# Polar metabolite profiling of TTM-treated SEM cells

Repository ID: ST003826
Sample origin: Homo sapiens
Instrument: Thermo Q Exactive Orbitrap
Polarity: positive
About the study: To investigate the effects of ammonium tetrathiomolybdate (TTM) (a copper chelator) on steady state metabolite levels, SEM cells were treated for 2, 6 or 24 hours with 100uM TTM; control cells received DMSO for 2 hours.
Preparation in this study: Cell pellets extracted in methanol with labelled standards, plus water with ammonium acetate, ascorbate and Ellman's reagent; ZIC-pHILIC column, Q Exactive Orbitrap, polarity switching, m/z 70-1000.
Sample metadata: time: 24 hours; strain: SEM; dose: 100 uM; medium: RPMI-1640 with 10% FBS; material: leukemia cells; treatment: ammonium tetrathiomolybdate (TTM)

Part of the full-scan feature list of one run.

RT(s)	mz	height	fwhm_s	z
1116	550.839	5.3e5	17	-
1116	605.794	5.1e5	13	-
1116	316.921	4.9e5	24	-
1116	667.795	4.2e5	22	-
1116	865.287	3.9e5	8	-
1116	422.886	3.3e5	23	-
1116	835.759	3.0e5	21	-
1116	448.865	2.8e5	22	-
1116	862.814	2.8e5	20	-
1116	761.295	2.5e5	13	-
1116	866.726	2.1e5	8	-
1116	711.758	2.0e5	8	-
1116	75.200	1.8e5	16	-
1116	590.858	1.7e5	9	-
1117	968.779	8.6e5	20	-
1117	685.831	8.1e5	17	-
1117	274.936	7.3e5	24	-
1117	634.821	7.2e5	20	-
1117	875.777	6.6e5	17	-
1117	643.840	6.2e5	15	-
1117	855.769	6.1e5	17	-
1117	950.742	5.6e5	17	-
1117	128.943	5.6e5	7	-
1117	426.869	4.1e5	22	-
1117	659.779	4.0e5	16	-
1117	128.969	3.7e5	23	-
1117	106.972	3.5e5	23	-
1117	907.279	3.1e5	10	2
1117	781.306	2.8e5	10	-
1117	885.799	2.6e5	16	-
1117	666.324	2.4e5	22	-
1117	805.762	2.2e5	21	-
1117	550.872	1.9e5	22	-
1117	613.340	1.5e5	9	-
1117	73.196	1.3e5	22	-
1118	448.850	7.0e5	21	-
1118	128.964	5.4e5	22	-
1118	315.937	3.5e5	22	-
1118	834.288	2.8e5	14	2
1118	297.922	2.8e5	24	-
